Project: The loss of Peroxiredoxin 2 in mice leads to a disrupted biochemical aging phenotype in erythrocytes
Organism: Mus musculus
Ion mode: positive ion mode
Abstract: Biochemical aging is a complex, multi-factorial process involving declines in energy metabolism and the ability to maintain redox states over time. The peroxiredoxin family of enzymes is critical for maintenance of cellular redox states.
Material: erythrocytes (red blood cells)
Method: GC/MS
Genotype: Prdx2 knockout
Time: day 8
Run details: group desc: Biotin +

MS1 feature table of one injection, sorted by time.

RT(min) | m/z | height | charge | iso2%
17.77 | 193.6 | 6.9e4 | - | -
17.77 | 179.1 | 5.9e4 | - | -
17.77 | 96.9 | 6.1e4 | - | -
17.77 | 339.1 | 6.0e4 | - | -
17.78 | 429.2 | 1.9e5 | - | -
17.78 | 280.0 | 9.4e4 | - | -
17.79 | 96.6 | 8.9e4 | - | -
17.79 | 279.3 | 8.6e4 | - | -
17.79 | 210.1 | 8.0e4 | - | -
17.80 | 55.2 | 6.3e4 | - | -
17.80 | 399.1 | 6.2e4 | - | -
17.80 | 132.2 | 8.3e4 | - | -
17.80 | 195.2 | 8.0e4 | - | -
17.81 | 205.7 | 1.6e5 | - | -
17.81 | 95.5 | 1.1e5 | - | -
17.81 | 71.9 | 7.3e4 | - | -
17.81 | 134.1 | 6.4e4 | - | -
17.81 | 254.0 | 6.3e4 | - | -
17.81 | 163.1 | 7.7e4 | - | -
17.81 | 399.1 | 6.7e4 | - | -
17.81 | 116.9 | 6.0e4 | - | -
17.82 | 190.4 | 7.1e4 | - | -
17.82 | 96.1 | 2.0e5 | - | -
17.82 | 204.8 | 1.2e5 | - | -
17.82 | 145.7 | 9.2e4 | - | -
17.82 | 130.9 | 8.7e4 | - | -
17.83 | 72.4 | 2.3e5 | - | -
17.84 | 278.9 | 6.7e4 | - | -
17.84 | 146.5 | 1.6e5 | - | -
17.84 | 295.1 | 6.1e4 | - | -
17.85 | 340.2 | 9.9e4 | - | -
17.85 | 194.2 | 8.1e4 | - | -
17.85 | 75.3 | 7.9e4 | - | -
17.85 | 203.2 | 7.3e4 | - | -
17.85 | 121.2 | 6.4e4 | - | -
17.85 | 132.5 | 9.2e4 | - | -
17.85 | 67.0 | 6.0e4 | - | -
17.86 | 119.1 | 8.6e4 | - | -
17.86 | 326.2 | 6.4e4 | - | -
17.87 | 131.2 | 7.6e4 | - | -
17.87 | 78.0 | 7.1e4 | - | -
17.87 | 266.6 | 7.2e4 | - | -
17.87 | 327.7 | 6.2e4 | - | -
17.87 | 354.7 | 5.9e4 | - | -
17.87 | 135.1 | 9.7e4 | - | -
17.87 | 210.1 | 6.4e4 | - | -
17.88 | 177.1 | 1.0e5 | - | -
17.88 | 190.1 | 7.0e4 | - | -
17.88 | 401.0 | 7.0e4 | - | -
17.88 | 189.0 | 6.0e4 | - | -
17.88 | 249.0 | 9.8e4 | - | -
17.88 | 203.7 | 7.5e4 | - | -
17.88 | 325.8 | 7.1e4 | - | -
17.89 | 416.2 | 8.4e4 | - | -
17.89 | 268.1 | 8.9e4 | - | -
17.89 | 340.3 | 8.0e4 | - | -
17.89 | 279.8 | 8.7e4 | - | -
17.89 | 103.0 | 7.5e4 | - | -
17.89 | 69.1 | 7.1e4 | - | -
17.89 | 96.9 | 6.9e4 | - | -
17.89 | 219.2 | 6.0e4 | - | -
17.89 | 117.0 | 5.9e4 | - | -
17.90 | 284.3 | 8.0e4 | - | -
17.91 | 118.8 | 8.7e4 | - | -
17.91 | 430.2 | 8.4e4 | - | -
17.91 | 81.9 | 6.8e4 | - | -
17.91 | 222.2 | 7.3e4 | - | -
17.92 | 203.8 | 6.9e4 | - | -
17.92 | 251.2 | 6.8e4 | - | -
17.92 | 95.3 | 6.7e4 | - | -
17.93 | 343.2 | 9.9e4 | - | -
17.93 | 326.1 | 8.4e4 | - | -
17.93 | 197.2 | 7.2e4 | - | -
17.93 | 312.0 | 6.4e4 | - | -
17.94 | 189.8 | 6.1e4 | - | -
17.94 | 146.6 | 2.2e5 | - | -
17.95 | 340.5 | 1.8e5 | - | -
17.95 | 205.0 | 9.0e4 | - | -
17.95 | 324.5 | 6.6e4 | - | -
17.95 | 253.9 | 6.1e4 | 1 | -
17.96 | 265.6 | 6.5e4 | - | -
17.96 | 190.4 | 8.9e4 | - | -
17.96 | 103.1 | 6.7e4 | - | -
17.96 | 338.7 | 6.4e4 | - | -
17.98 | 295.0 | 6.9e4 | - | -
17.98 | 278.9 | 6.1e4 | - | -
17.98 | 95.7 | 1.0e5 | - | -
17.98 | 119.0 | 1.0e5 | - | -
17.98 | 117.2 | 6.5e4 | - | -
17.99 | 415.0 | 6.3e4 | - | -
17.99 | 222.0 | 7.8e4 | - | -
17.99 | 327.4 | 7.7e4 | - | -
17.99 | 295.3 | 7.2e4 | - | -
18.00 | 134.8 | 8.0e4 | - | -
18.00 | 146.7 | 1.9e5 | - | -
18.00 | 72.2 | 1.9e5 | - | -
18.01 | 266.7 | 9.4e4 | - | -
18.01 | 399.1 | 5.9e4 | - | -
18.02 | 280.5 | 2.0e5 | - | -
18.02 | 97.1 | 7.1e4 | - | -
